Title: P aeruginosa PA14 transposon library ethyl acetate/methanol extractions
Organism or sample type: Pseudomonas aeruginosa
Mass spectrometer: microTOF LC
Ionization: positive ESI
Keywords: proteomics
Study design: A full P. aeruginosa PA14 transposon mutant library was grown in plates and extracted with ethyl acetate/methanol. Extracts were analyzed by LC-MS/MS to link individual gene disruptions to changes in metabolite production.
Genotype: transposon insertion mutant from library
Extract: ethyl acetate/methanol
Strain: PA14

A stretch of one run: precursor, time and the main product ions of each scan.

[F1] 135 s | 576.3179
(314.175 | 100)
(217.126 | 78)
(363.184 | 40)
(235.123 | 40)
(266.126 | 28)
(315.168 | 27)
(259.143 | 24)
(428.219 | 24)
(110.070 | 24)
(211.143 | 23)
(245.129 | 22)
(229.155 | 22)
(244.129 | 22)
(364.186 | 18)
(419.727 | 16)
(331.158 | 15)
(237.132 | 15)
(223.160 | 15)
(249.101 | 15)
(127.088 | 14)
(500.227 | 13)
(545.322 | 13)
(226.123 | 12)
(155.095 | 12)
(315.658 | 12)
(323.174 | 11)
(334.170 | 11)
(213.126 | 11)
(218.131 | 11)
(405.726 | 11)
(476.255 | 11)
(517.266 | 11)
(212.145 | 11)
(183.162 | 10)
(251.148 | 10)
(406.225 | 10)

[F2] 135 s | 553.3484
(244.133 | 100)
(211.147 | 21)
(245.125 | 16)
(183.151 | 10)
(147.080 | 8)
(227.107 | 6)
(169.136 | 4)
(70.065 | 4)
(310.217 | 4)
(197.132 | 3)
(343.199 | 2)
(282.212 | 2)
(212.149 | 2)
(326.212 | 2)
(292.204 | 2)
(136.073 | 2)
(229.155 | 2)
(184.155 | 2)
(246.128 | 1)
(120.083 | 1)
(440.259 | 1)
(441.260 | 1)
(200.141 | 1)
(407.259 | 1)
(185.169 | 1)
(126.057 | 1)
(230.126 | 1)
(283.149 | 1)

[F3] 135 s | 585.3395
(344.185 | 100)
(227.107 | 48)
(226.121 | 39)
(199.114 | 32)
(229.124 | 24)
(339.205 | 23)
(242.158 | 20)
(214.159 | 18)
(197.133 | 15)
(486.260 | 15)
(247.128 | 12)
(208.103 | 12)
(86.097 | 12)
(345.187 | 11)
(101.073 | 10)
(198.124 | 10)
(371.196 | 10)
(487.260 | 10)
(469.221 | 9)
(148.061 | 8)
(183.122 | 8)
(266.109 | 8)
(325.189 | 8)
(131.118 | 7)
(225.122 | 7)
(243.138 | 7)
(472.244 | 7)
(169.135 | 6)
(355.159 | 5)
(410.275 | 5)
(254.113 | 5)
(200.117 | 5)
(307.689 | 5)
(363.185 | 5)
(337.199 | 5)
(245.122 | 5)

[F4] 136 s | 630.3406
(244.130 | 100)
(245.134 | 25)
(147.078 | 19)
(240.136 | 17)
(369.202 | 14)
(415.219 | 13)
(391.196 | 11)
(129.102 | 9)
(284.130 | 9)
(387.201 | 8)
(383.229 | 8)
(630.332 | 8)
(227.102 | 7)
(229.155 | 7)
(155.082 | 6)
(186.121 | 6)
(359.214 | 6)
(416.221 | 5)
(222.125 | 5)
(302.138 | 5)
(218.127 | 5)
(243.134 | 5)
(197.132 | 4)
(272.166 | 4)
(379.197 | 4)
(143.116 | 4)
(168.100 | 4)
(215.150 | 4)
(213.101 | 4)
(355.182 | 4)
(388.211 | 4)
(185.172 | 4)
(386.142 | 4)
(484.251 | 4)
(70.065 | 4)
(120.083 | 4)

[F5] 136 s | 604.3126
(261.126 | 100)
(227.106 | 72)
(326.171 | 71)
(169.136 | 66)
(197.130 | 55)
(489.235 | 51)
(233.133 | 49)
(360.194 | 44)
(136.076 | 28)
(229.117 | 21)
(461.242 | 21)
(441.237 | 20)
(244.126 | 14)
(262.138 | 13)
(228.104 | 12)
(70.065 | 11)
(201.120 | 10)
(72.082 | 10)
(198.135 | 10)
(327.186 | 10)
(116.072 | 9)
(342.193 | 8)
(234.134 | 7)
(490.234 | 7)
(361.202 | 7)
(442.239 | 7)
(491.242 | 6)
(245.105 | 6)
(344.175 | 6)
(587.295 | 6)
(372.192 | 5)
(462.257 | 5)
(491.892 | 5)
(298.176 | 5)
(102.055 | 5)
(426.155 | 5)

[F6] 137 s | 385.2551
(215.142 | 100)
(155.083 | 28)
(272.161 | 16)
(127.088 | 12)
(259.134 | 11)
(216.144 | 11)
(314.660 | 11)
(70.064 | 9)
(86.097 | 8)
(169.139 | 8)
(255.135 | 8)
(171.114 | 6)
(266.129 | 6)
(235.122 | 6)
(219.107 | 5)
(363.173 | 5)
(183.152 | 5)
(110.072 | 5)
(143.122 | 5)
(156.094 | 4)
(113.071 | 4)
(306.140 | 3)
(301.156 | 3)
(191.082 | 3)
(315.164 | 3)
(300.147 | 3)
(254.146 | 3)
(207.123 | 3)
(173.095 | 2)
(211.139 | 2)
(226.152 | 2)
(256.148 | 2)
(276.057 | 2)
(324.907 | 2)
(268.168 | 2)
(318.164 | 2)

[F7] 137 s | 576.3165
(217.127 | 100)
(314.167 | 65)
(226.123 | 51)
(331.161 | 49)
(428.220 | 45)
(363.179 | 34)
(245.133 | 33)
(266.132 | 31)
(251.147 | 27)
(120.083 | 27)
(419.732 | 25)
(315.166 | 22)
(183.150 | 19)
(405.719 | 19)
(211.150 | 17)
(155.098 | 16)
(326.214 | 15)
(301.156 | 14)
(218.131 | 14)
(229.163 | 13)
(235.121 | 13)
(429.217 | 13)
(359.236 | 12)
(212.152 | 12)
(349.191 | 12)
(332.158 | 12)
(110.075 | 11)
(244.134 | 11)
(476.255 | 11)
(391.231 | 11)
(341.221 | 10)
(136.079 | 10)
(259.141 | 10)
(162.089 | 10)
(328.136 | 9)
(500.238 | 9)

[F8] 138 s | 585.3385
(344.184 | 100)
(227.106 | 70)
(199.107 | 27)
(129.102 | 25)
(226.118 | 24)
(261.126 | 18)
(325.186 | 17)
(247.131 | 16)
(183.154 | 16)
(198.124 | 16)
(225.124 | 15)
(70.065 | 15)
(266.122 | 15)
(337.702 | 15)
(169.131 | 14)
(215.151 | 14)
(428.210 | 13)
(208.100 | 12)
(242.145 | 12)
(339.208 | 11)
(190.088 | 11)
(283.134 | 11)
(218.124 | 11)
(341.661 | 10)
(86.097 | 10)
(201.127 | 10)
(211.142 | 10)
(345.187 | 10)
(530.757 | 10)
(72.080 | 9)
(87.098 | 9)
(357.213 | 9)
(510.744 | 9)
(181.087 | 9)
(217.116 | 9)
(136.081 | 9)

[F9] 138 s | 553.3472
(245.116 | 100)
(244.130 | 61)
(211.151 | 25)
(229.157 | 18)
(283.145 | 16)
(136.078 | 15)
(183.152 | 15)
(84.079 | 9)
(326.214 | 9)
(120.079 | 9)
(441.273 | 8)
(147.080 | 7)
(201.122 | 7)
(200.141 | 7)
(246.115 | 7)
(230.125 | 6)
(284.136 | 6)
(397.839 | 6)
(412.710 | 5)
(357.185 | 5)
(408.172 | 5)
(197.133 | 5)
(225.129 | 5)
(315.163 | 5)
(352.203 | 5)
(173.137 | 5)
(277.128 | 5)
(304.111 | 5)
(101.066 | 5)
(198.124 | 5)
(223.163 | 5)
(231.117 | 5)
(129.102 | 4)
(167.080 | 4)
(299.141 | 4)
(342.203 | 4)

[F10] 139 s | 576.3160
(217.124 | 100)
(428.217 | 60)
(203.087 | 47)
(229.155 | 46)
(331.166 | 39)
(136.078 | 35)
(120.084 | 35)
(266.123 | 33)
(314.174 | 33)
(175.091 | 32)
(573.317 | 28)
(429.217 | 25)
(127.087 | 25)
(181.100 | 25)
(235.123 | 25)
(155.090 | 24)
(245.125 | 23)
(199.079 | 23)
(211.150 | 22)
(323.167 | 22)
(226.113 | 21)
(251.155 | 20)
(247.135 | 19)
(249.102 | 19)
(216.105 | 18)
(230.141 | 18)
(545.320 | 17)
(195.108 | 17)
(259.134 | 17)
(183.148 | 17)
(363.677 | 16)
(70.065 | 16)
(326.206 | 16)
(363.188 | 16)
(315.177 | 15)
(405.730 | 15)

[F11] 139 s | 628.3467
(415.221 | 100)
(284.124 | 67)
(155.083 | 33)
(186.126 | 29)
(243.136 | 19)
(416.221 | 15)
(318.168 | 11)
(187.074 | 11)
(302.133 | 9)
(214.123 | 9)
(261.147 | 8)
(244.139 | 8)
(285.126 | 7)
(319.168 | 7)
(397.207 | 7)
(245.119 | 6)
(383.224 | 5)
(132.103 | 5)
(197.131 | 5)
(156.084 | 5)
(257.132 | 5)
(514.282 | 5)
(369.216 | 4)
(229.160 | 4)
(70.067 | 4)
(417.233 | 4)
(127.092 | 4)
(256.132 | 4)
(102.056 | 3)
(169.096 | 3)
(227.126 | 3)
(255.112 | 3)
(182.055 | 3)
(354.252 | 3)
(201.122 | 3)
(561.286 | 3)

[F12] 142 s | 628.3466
(415.217 | 100)
(284.128 | 50)
(416.223 | 18)
(256.127 | 17)
(186.123 | 16)
(155.085 | 15)
(383.230 | 13)
(243.135 | 13)
(397.211 | 12)
(230.152 | 12)
(229.158 | 11)
(197.127 | 10)
(244.137 | 10)
(159.081 | 8)
(272.131 | 8)
(285.129 | 7)
(302.127 | 7)
(261.137 | 7)
(255.113 | 7)
(318.171 | 6)
(226.128 | 6)
(215.142 | 6)
(286.181 | 6)
(500.239 | 5)
(280.832 | 5)
(169.126 | 5)
(213.136 | 5)
(532.976 | 5)
(141.104 | 5)
(236.134 | 5)
(399.191 | 5)
(187.125 | 5)
(286.748 | 5)
(298.182 | 5)
(614.306 | 5)
(118.087 | 5)

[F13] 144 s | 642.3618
(226.120 | 100)
(472.242 | 95)
(355.167 | 57)
(198.126 | 41)
(244.131 | 26)
(473.244 | 20)
(357.184 | 19)
(314.176 | 17)
(143.115 | 15)
(247.131 | 14)
(115.088 | 14)
(269.108 | 13)
(413.248 | 13)
(474.239 | 13)
(227.118 | 12)
(241.087 | 12)
(217.120 | 11)
(455.217 | 11)
(86.095 | 11)
(284.134 | 10)
(245.144 | 10)
(325.179 | 10)
(258.112 | 10)
(197.131 | 9)
(211.150 | 9)
(415.218 | 9)
(456.235 | 9)
(195.076 | 9)
(209.091 | 8)
(268.167 | 8)
(199.136 | 8)
(310.216 | 8)
(340.143 | 8)
(169.139 | 8)
(375.191 | 8)
(118.089 | 7)

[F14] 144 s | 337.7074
(334.176 | 100)
(237.125 | 47)
(110.071 | 45)
(266.108 | 34)
(244.141 | 25)
(217.134 | 23)
(335.173 | 22)
(169.054 | 20)
(72.080 | 19)
(86.095 | 15)
(204.120 | 13)
(138.061 | 13)
(254.093 | 13)
(245.176 | 11)
(150.051 | 11)
(196.137 | 11)
(120.088 | 11)
(185.173 | 11)
(258.142 | 10)
(274.135 | 10)
(82.051 | 10)
(130.067 | 10)
(241.123 | 10)
(85.028 | 9)
(103.049 | 9)
(182.115 | 9)
(203.134 | 9)
(242.156 | 9)
(260.133 | 9)
(316.184 | 9)
(171.121 | 9)
(212.115 | 9)
(221.102 | 9)
(235.104 | 9)
(332.115 | 9)
(155.094 | 9)

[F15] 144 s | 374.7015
(244.166 | 100)
(167.085 | 82)
(217.138 | 50)
(185.091 | 39)
(245.163 | 30)
(147.116 | 27)
(104.053 | 24)
(233.095 | 24)
(168.083 | 16)
(120.083 | 13)
(227.143 | 13)
(112.090 | 11)
(130.093 | 11)
(84.043 | 10)
(86.089 | 10)
(140.066 | 10)
(195.116 | 9)
(242.143 | 9)
(226.159 | 9)
(102.058 | 8)
(198.133 | 8)
(229.106 | 8)
(83.047 | 8)
(186.097 | 8)
(218.135 | 8)
(254.733 | 7)
(332.661 | 7)
(141.081 | 7)
(197.165 | 7)
(199.139 | 7)
(344.201 | 7)
(123.069 | 7)
(122.060 | 7)
(126.122 | 7)
(188.089 | 7)
(284.132 | 7)

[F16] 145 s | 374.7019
(167.084 | 100)
(244.170 | 74)
(217.135 | 61)
(185.095 | 54)
(70.065 | 40)
(147.114 | 36)
(120.083 | 31)
(130.088 | 30)
(245.166 | 20)
(226.154 | 19)
(129.105 | 19)
(86.095 | 16)
(102.057 | 13)
(122.064 | 13)
(246.167 | 12)
(233.100 | 12)
(168.073 | 11)
(215.082 | 10)
(140.071 | 10)
(84.085 | 10)
(195.076 | 9)
(181.136 | 8)
(104.052 | 8)
(156.084 | 7)
(187.089 | 7)
(242.154 | 6)
(84.045 | 6)
(116.121 | 6)
(209.127 | 6)
(225.129 | 5)
(180.099 | 5)
(218.142 | 5)
(243.139 | 5)
(148.115 | 5)
(175.113 | 5)
(169.085 | 5)

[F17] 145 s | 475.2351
(229.158 | 100)
(171.078 | 25)
(219.082 | 23)
(230.159 | 12)
(70.065 | 5)
(183.153 | 4)
(153.066 | 4)
(220.089 | 3)
(184.044 | 3)
(229.065 | 3)
(231.161 | 2)
(185.094 | 2)
(174.060 | 2)
(159.071 | 2)
(247.077 | 2)
(172.079 | 2)
(287.148 | 1)
(126.056 | 1)
(104.054 | 1)
(362.214 | 1)
(187.077 | 1)
(175.113 | 1)
(158.129 | 1)
(406.775 | 1)
(202.118 | 1)
(245.125 | 1)
(180.116 | 1)
(181.114 | 1)
(219.166 | 1)
(397.179 | 1)
(410.189 | 1)
(98.020 | 1)
(259.129 | 1)
(280.171 | 1)

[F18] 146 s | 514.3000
(229.157 | 100)
(187.075 | 15)
(230.162 | 12)
(159.081 | 8)
(197.133 | 7)
(217.132 | 5)
(244.166 | 5)
(347.696 | 3)
(72.080 | 3)
(348.207 | 3)
(312.685 | 3)
(70.065 | 3)
(132.103 | 3)
(86.098 | 3)
(141.075 | 3)
(228.113 | 3)
(285.164 | 3)
(305.012 | 3)
(383.204 | 3)
(240.137 | 3)
(312.189 | 3)
(135.057 | 3)
(208.106 | 3)
(245.127 | 3)
(142.057 | 2)
(196.110 | 2)
(293.130 | 2)
(294.146 | 2)
(355.200 | 2)
(385.941 | 2)
(380.203 | 2)
(116.066 | 2)
(247.111 | 2)
(479.224 | 2)
(251.105 | 2)
(328.270 | 2)

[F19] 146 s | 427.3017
(215.142 | 100)
(70.066 | 12)
(185.166 | 11)
(86.097 | 11)
(216.144 | 9)
(211.149 | 7)
(72.080 | 6)
(169.135 | 5)
(197.131 | 5)
(213.162 | 4)
(183.149 | 4)
(217.123 | 4)
(229.151 | 3)
(139.124 | 3)
(148.067 | 3)
(285.136 | 3)
(377.214 | 3)
(234.140 | 2)
(302.147 | 2)
(240.127 | 2)
(235.126 | 2)
(260.159 | 2)
(353.808 | 2)
(110.070 | 2)
(141.094 | 2)
(147.076 | 2)
(236.115 | 2)
(170.139 | 2)
(310.199 | 2)
(71.066 | 2)
(244.164 | 2)
(186.140 | 2)
(391.243 | 2)
(398.174 | 2)
(402.148 | 2)
(152.088 | 2)

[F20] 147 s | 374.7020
(244.169 | 100)
(167.082 | 66)
(70.066 | 60)
(185.093 | 57)
(217.136 | 37)
(130.088 | 26)
(147.114 | 25)
(245.139 | 24)
(233.101 | 18)
(226.159 | 16)
(102.053 | 13)
(86.095 | 13)
(168.082 | 12)
(84.047 | 10)
(120.082 | 10)
(104.053 | 9)
(140.073 | 9)
(122.062 | 8)
(215.090 | 7)
(171.119 | 6)
(121.091 | 6)
(72.080 | 5)
(328.170 | 5)
(363.197 | 5)
(243.138 | 5)
(103.049 | 5)
(196.146 | 5)
(259.137 | 5)
(132.103 | 5)
(183.157 | 4)
(211.092 | 4)
(188.089 | 4)
(109.074 | 4)
(271.197 | 4)
(96.042 | 4)
(223.135 | 4)

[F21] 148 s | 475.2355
(229.158 | 100)
(171.078 | 24)
(219.085 | 21)
(70.066 | 10)
(230.156 | 7)
(153.067 | 5)
(183.155 | 5)
(172.085 | 5)
(159.063 | 3)
(126.057 | 2)
(231.167 | 2)
(150.064 | 2)
(245.138 | 2)
(71.018 | 2)
(111.054 | 2)
(234.061 | 2)
(295.766 | 2)
(187.117 | 2)
(195.085 | 2)
(220.078 | 2)
(229.079 | 2)
(272.121 | 2)
(394.187 | 2)
(427.208 | 2)
(211.135 | 2)
(231.059 | 2)
(155.085 | 2)
(197.153 | 2)
(365.180 | 2)
(372.155 | 2)
(175.122 | 1)
(181.093 | 1)
(185.138 | 1)
(323.690 | 1)
(379.185 | 1)
(162.121 | 1)

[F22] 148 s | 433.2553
(263.142 | 100)
(70.065 | 24)
(264.143 | 24)
(120.085 | 22)
(169.098 | 17)
(171.113 | 16)
(166.087 | 15)
(217.127 | 15)
(324.654 | 13)
(110.075 | 13)
(195.156 | 12)
(298.139 | 11)
(112.090 | 11)
(195.076 | 11)
(250.146 | 11)
(127.090 | 10)
(181.084 | 10)
(222.083 | 10)
(257.130 | 10)
(86.095 | 10)
(91.056 | 9)
(148.091 | 9)
(170.106 | 9)
(226.115 | 9)
(174.057 | 9)
(275.221 | 9)
(277.140 | 9)
(315.101 | 9)
(143.122 | 9)
(240.137 | 9)
(352.179 | 9)
(378.192 | 9)
(97.076 | 9)
(242.137 | 9)
(155.106 | 8)
(243.189 | 8)

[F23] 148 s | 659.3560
(245.117 | 100)
(217.135 | 29)
(246.121 | 16)
(489.235 | 16)
(268.169 | 13)
(392.177 | 5)
(247.118 | 5)
(657.326 | 5)
(227.106 | 4)
(387.230 | 4)
(171.115 | 3)
(393.182 | 3)
(490.238 | 3)
(316.169 | 3)
(218.141 | 3)
(148.063 | 3)
(143.119 | 3)
(341.214 | 3)
(556.282 | 3)
(413.221 | 3)
(200.139 | 3)
(342.174 | 3)
(560.273 | 2)
(244.124 | 2)
(344.199 | 2)
(360.203 | 2)
(269.174 | 2)
(561.271 | 2)
(441.230 | 2)
(169.105 | 2)
(315.169 | 2)
(141.096 | 2)
(263.140 | 2)
(156.124 | 2)
(273.160 | 2)
(400.259 | 2)

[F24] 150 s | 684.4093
(230.117 | 100)
(243.137 | 89)
(356.219 | 51)
(215.141 | 25)
(231.120 | 13)
(357.226 | 13)
(244.140 | 11)
(213.089 | 6)
(185.166 | 6)
(455.284 | 6)
(329.185 | 6)
(86.096 | 5)
(427.285 | 5)
(342.202 | 4)
(328.225 | 3)
(229.158 | 3)
(216.142 | 3)
(133.058 | 3)
(681.320 | 2)
(213.155 | 2)
(358.210 | 2)
(70.065 | 1)
(211.147 | 1)
(456.293 | 1)
(410.258 | 1)
(338.206 | 1)
(185.095 | 1)
(453.271 | 1)
(454.280 | 1)
(69.916 | 1)
(330.195 | 1)
(409.233 | 1)
(217.132 | 1)
(553.290 | 1)
(439.281 | 1)

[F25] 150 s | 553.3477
(229.157 | 100)
(212.106 | 31)
(326.208 | 24)
(183.148 | 23)
(440.254 | 19)
(325.189 | 18)
(309.148 | 17)
(211.144 | 16)
(230.160 | 10)
(195.082 | 9)
(327.208 | 9)
(226.121 | 7)
(213.110 | 7)
(343.188 | 7)
(423.249 | 7)
(267.134 | 6)
(184.116 | 6)
(245.114 | 6)
(167.083 | 6)
(308.161 | 5)
(200.137 | 5)
(263.144 | 5)
(87.056 | 5)
(441.265 | 5)
(201.147 | 4)
(185.110 | 4)
(125.074 | 4)
(120.085 | 4)
(231.159 | 4)
(397.166 | 4)
(285.186 | 3)
(156.094 | 3)
(168.083 | 3)
(228.140 | 3)
(175.122 | 3)
(244.125 | 3)

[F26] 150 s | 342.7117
(215.142 | 100)
(243.137 | 70)
(213.090 | 42)
(86.098 | 18)
(197.128 | 16)
(230.114 | 10)
(72.080 | 10)
(214.130 | 9)
(216.141 | 9)
(170.122 | 9)
(143.096 | 9)
(185.176 | 8)
(181.130 | 7)
(244.151 | 7)
(71.077 | 6)
(225.098 | 6)
(230.046 | 6)
(102.055 | 6)
(183.144 | 5)
(211.141 | 5)
(131.095 | 5)
(195.121 | 5)
(198.142 | 5)
(250.157 | 5)
(314.661 | 5)
(159.076 | 5)
(179.117 | 5)
(121.084 | 5)
(133.062 | 5)
(140.074 | 5)
(152.089 | 5)
(87.056 | 4)
(172.073 | 4)
(196.057 | 4)
(201.087 | 4)
(310.222 | 4)

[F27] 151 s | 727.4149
(514.291 | 100)
(397.205 | 63)
(284.129 | 62)
(515.286 | 39)
(186.128 | 28)
(369.211 | 25)
(398.217 | 22)
(215.140 | 21)
(415.221 | 20)
(183.152 | 20)
(127.086 | 18)
(155.084 | 18)
(230.114 | 17)
(231.173 | 16)
(285.124 | 15)
(497.274 | 15)
(326.179 | 15)
(226.156 | 14)
(570.779 | 13)
(314.172 | 13)
(212.105 | 12)
(216.150 | 12)
(268.162 | 12)
(274.165 | 12)
(217.121 | 11)
(399.214 | 11)
(425.761 | 11)
(181.101 | 11)
(256.145 | 11)
(272.142 | 11)
(244.170 | 11)
(507.264 | 10)
(272.227 | 10)
(286.177 | 10)
(412.219 | 10)
(496.283 | 10)

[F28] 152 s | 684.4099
(243.137 | 100)
(230.116 | 93)
(356.222 | 50)
(215.141 | 40)
(244.139 | 11)
(213.089 | 11)
(231.119 | 8)
(357.222 | 7)
(455.282 | 6)
(427.292 | 6)
(329.188 | 5)
(86.097 | 5)
(185.165 | 3)
(342.206 | 3)
(328.225 | 3)
(70.065 | 2)
(211.145 | 2)
(229.155 | 2)
(456.287 | 2)
(213.160 | 2)
(453.278 | 2)
(133.064 | 2)
(102.055 | 2)
(297.175 | 2)
(681.329 | 2)
(245.131 | 2)
(167.082 | 1)
(216.147 | 1)
(330.194 | 1)
(185.094 | 1)
(682.325 | 1)
(217.142 | 1)
(428.295 | 1)
(267.125 | 1)
(197.124 | 1)
(232.121 | 1)

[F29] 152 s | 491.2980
(229.157 | 100)
(136.077 | 27)
(245.132 | 25)
(235.147 | 18)
(230.159 | 15)
(246.139 | 6)
(183.152 | 5)
(217.132 | 3)
(70.064 | 3)
(120.080 | 3)
(263.146 | 3)
(137.077 | 3)
(154.076 | 2)
(231.159 | 2)
(190.123 | 2)
(218.134 | 2)
(201.120 | 2)
(172.111 | 1)
(328.221 | 1)
(197.129 | 1)
(110.075 | 1)
(236.149 | 1)
(334.186 | 1)
(226.124 | 1)
(307.064 | 1)
(264.152 | 1)
(364.182 | 1)
(376.162 | 1)

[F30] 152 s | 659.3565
(245.117 | 100)
(217.135 | 21)
(268.166 | 13)
(246.120 | 9)
(489.236 | 8)
(392.181 | 7)
(171.114 | 6)
(143.121 | 5)
(316.169 | 4)
(387.240 | 4)
(169.096 | 3)
(70.066 | 3)
(344.199 | 2)
(490.242 | 2)
(218.138 | 2)
(560.271 | 2)
(227.112 | 2)
(393.186 | 2)
(269.160 | 2)
(120.084 | 2)
(657.330 | 2)
(273.159 | 1)
(317.175 | 1)
(274.165 | 1)
(229.161 | 1)
(534.051 | 1)
(351.208 | 1)
(141.101 | 1)
(561.277 | 1)
(613.296 | 1)
(350.328 | 1)
(471.222 | 1)
(272.163 | 1)
(332.057 | 1)
(521.837 | 1)

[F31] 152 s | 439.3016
(229.155 | 100)
(326.208 | 70)
(211.146 | 32)
(183.150 | 30)
(86.095 | 15)
(70.066 | 11)
(327.208 | 11)
(212.146 | 8)
(185.155 | 8)
(230.158 | 7)
(98.063 | 6)
(140.141 | 5)
(184.153 | 5)
(296.150 | 5)
(167.123 | 4)
(419.001 | 4)
(213.123 | 4)
(116.079 | 4)
(300.145 | 4)
(69.066 | 3)
(119.051 | 3)
(155.090 | 3)
(169.101 | 3)
(231.166 | 3)
(112.077 | 3)
(212.065 | 3)
(254.124 | 3)
(360.203 | 3)
(214.146 | 3)
(148.060 | 3)
(329.149 | 3)
(126.045 | 3)
(361.256 | 3)
(188.098 | 3)
(215.137 | 3)
(235.107 | 3)

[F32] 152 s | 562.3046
(229.158 | 100)
(185.096 | 42)
(230.150 | 22)
(351.211 | 21)
(130.089 | 19)
(245.126 | 19)
(360.190 | 19)
(104.055 | 18)
(333.173 | 18)
(233.132 | 17)
(70.065 | 17)
(368.182 | 16)
(382.207 | 16)
(136.077 | 15)
(153.065 | 15)
(183.147 | 15)
(144.080 | 15)
(189.070 | 15)
(217.131 | 15)
(359.188 | 14)
(223.154 | 14)
(352.120 | 14)
(361.197 | 14)
(215.134 | 13)
(159.089 | 13)
(302.152 | 13)
(396.277 | 13)
(193.087 | 12)
(325.056 | 12)
(340.179 | 12)
(202.100 | 12)
(301.159 | 12)
(342.185 | 12)
(455.240 | 12)
(171.172 | 11)
(254.134 | 11)

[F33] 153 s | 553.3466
(326.210 | 100)
(229.155 | 89)
(200.144 | 13)
(230.159 | 12)
(228.141 | 11)
(327.213 | 11)
(263.132 | 10)
(244.121 | 8)
(245.121 | 8)
(183.147 | 8)
(302.147 | 7)
(211.146 | 6)
(243.133 | 6)
(70.065 | 6)
(309.150 | 5)
(195.090 | 5)
(215.142 | 5)
(286.141 | 5)
(110.062 | 5)
(323.135 | 5)
(453.759 | 5)
(478.290 | 5)
(173.053 | 5)
(201.114 | 5)
(210.162 | 5)
(214.154 | 5)
(199.184 | 5)
(209.104 | 5)
(231.098 | 5)
(235.140 | 5)
(282.105 | 5)
(353.161 | 5)
(187.112 | 5)
(199.121 | 5)
(334.723 | 5)
(485.187 | 5)

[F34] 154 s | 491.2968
(229.156 | 100)
(136.077 | 39)
(235.145 | 18)
(227.104 | 11)
(217.136 | 11)
(70.067 | 10)
(120.081 | 9)
(245.132 | 9)
(230.160 | 9)
(344.179 | 7)
(190.132 | 6)
(231.163 | 5)
(199.104 | 5)
(236.154 | 5)
(368.169 | 4)
(137.078 | 4)
(185.094 | 4)
(183.157 | 3)
(385.228 | 3)
(89.072 | 3)
(271.144 | 3)
(130.053 | 3)
(201.131 | 3)
(281.118 | 3)
(169.145 | 3)
(181.108 | 3)
(333.673 | 3)
(209.099 | 3)
(311.120 | 3)
(328.224 | 3)
(477.217 | 3)
(148.052 | 3)
(166.089 | 3)
(228.132 | 3)
(247.138 | 3)
(349.219 | 3)

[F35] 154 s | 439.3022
(229.158 | 100)
(326.211 | 74)
(183.152 | 32)
(211.148 | 26)
(327.211 | 14)
(70.064 | 11)
(212.148 | 10)
(184.152 | 9)
(213.128 | 8)
(215.143 | 7)
(86.097 | 6)
(208.106 | 5)
(252.136 | 5)
(87.098 | 5)
(181.131 | 5)
(195.112 | 5)
(230.156 | 5)
(264.178 | 5)
(326.114 | 5)
(333.173 | 5)
(219.107 | 4)
(220.108 | 4)
(292.170 | 4)
(115.093 | 4)
(342.828 | 4)
(110.075 | 4)
(214.130 | 4)
(98.059 | 4)
(140.141 | 4)
(146.027 | 4)
(304.177 | 4)
(241.136 | 4)
(173.128 | 3)
(225.129 | 3)
(324.236 | 3)
(354.155 | 3)

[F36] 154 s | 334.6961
(201.124 | 100)
(156.104 | 48)
(167.082 | 46)
(212.106 | 39)
(70.065 | 36)
(86.094 | 31)
(184.107 | 20)
(229.155 | 19)
(309.148 | 17)
(125.073 | 15)
(239.139 | 13)
(195.081 | 12)
(267.137 | 11)
(178.049 | 9)
(230.157 | 9)
(310.154 | 9)
(183.145 | 8)
(138.089 | 8)
(280.165 | 8)
(264.143 | 8)
(152.080 | 7)
(263.145 | 6)
(203.133 | 6)
(142.072 | 5)
(186.084 | 5)
(116.073 | 5)
(79.054 | 5)
(150.051 | 5)
(189.096 | 5)
(291.111 | 5)
(217.130 | 5)
(226.153 | 5)
(122.064 | 5)
(268.109 | 5)
(185.091 | 4)
(196.092 | 4)

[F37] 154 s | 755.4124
(229.158 | 100)
(212.105 | 99)
(440.253 | 75)
(441.252 | 21)
(316.157 | 12)
(184.115 | 10)
(230.158 | 9)
(213.105 | 8)
(167.080 | 6)
(326.177 | 6)
(244.131 | 6)
(413.205 | 6)
(553.331 | 6)
(183.154 | 5)
(309.154 | 5)
(423.228 | 5)
(344.185 | 4)
(270.148 | 4)
(203.072 | 4)
(343.199 | 3)
(217.137 | 3)
(482.225 | 3)
(422.239 | 3)
(86.095 | 3)
(527.259 | 3)
(175.071 | 3)
(300.122 | 3)
(377.214 | 3)
(288.159 | 3)
(337.222 | 3)
(385.207 | 3)
(414.167 | 2)
(327.168 | 2)
(355.166 | 2)
(738.365 | 2)
(395.237 | 2)

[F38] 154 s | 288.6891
(223.157 | 100)
(110.073 | 71)
(178.134 | 70)
(251.154 | 28)
(116.071 | 22)
(70.065 | 19)
(234.130 | 18)
(86.097 | 17)
(95.059 | 17)
(224.157 | 15)
(111.078 | 10)
(235.130 | 10)
(206.127 | 9)
(191.117 | 8)
(252.156 | 8)
(80.049 | 8)
(83.059 | 8)
(183.157 | 7)
(130.067 | 7)
(112.090 | 7)
(126.086 | 6)
(158.057 | 6)
(93.043 | 6)
(151.131 | 6)
(249.105 | 6)
(135.079 | 6)
(284.185 | 6)
(138.074 | 6)
(213.073 | 6)
(268.171 | 6)
(102.087 | 5)
(132.052 | 5)
(190.132 | 5)
(219.097 | 5)
(71.072 | 5)
(148.055 | 5)

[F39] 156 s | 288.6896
(110.073 | 100)
(178.137 | 95)
(223.157 | 93)
(116.071 | 28)
(70.065 | 26)
(251.156 | 25)
(224.160 | 15)
(206.126 | 13)
(83.059 | 12)
(84.079 | 12)
(179.138 | 12)
(95.061 | 10)
(183.148 | 9)
(111.074 | 9)
(93.045 | 9)
(234.130 | 8)
(222.164 | 6)
(87.103 | 6)
(204.153 | 5)
(122.089 | 4)
(190.131 | 4)
(193.131 | 4)
(117.091 | 4)
(94.054 | 4)
(174.080 | 4)
(74.008 | 4)
(158.057 | 4)
(161.108 | 4)
(166.060 | 4)
(202.109 | 4)
(207.132 | 4)
(231.165 | 4)
(80.054 | 4)
(145.042 | 4)
(188.119 | 4)
(252.153 | 4)

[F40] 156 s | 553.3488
(326.210 | 100)
(229.157 | 63)
(200.143 | 29)
(327.214 | 15)
(228.137 | 7)
(230.164 | 7)
(155.121 | 5)
(328.216 | 4)
(183.125 | 3)
(141.101 | 3)
(86.097 | 3)
(70.064 | 3)
(195.120 | 2)
(391.218 | 2)
(167.115 | 2)
(201.134 | 2)
(98.058 | 2)
(372.179 | 2)
(325.193 | 2)
(215.134 | 2)
(193.122 | 2)
(211.145 | 2)
(266.154 | 2)
(231.163 | 1)
(263.130 | 1)
(311.187 | 1)
(136.077 | 1)
(412.749 | 1)
(544.262 | 1)
(235.136 | 1)
(442.224 | 1)
(455.063 | 1)
(220.155 | 1)
(84.084 | 1)
(87.103 | 1)
(174.069 | 1)
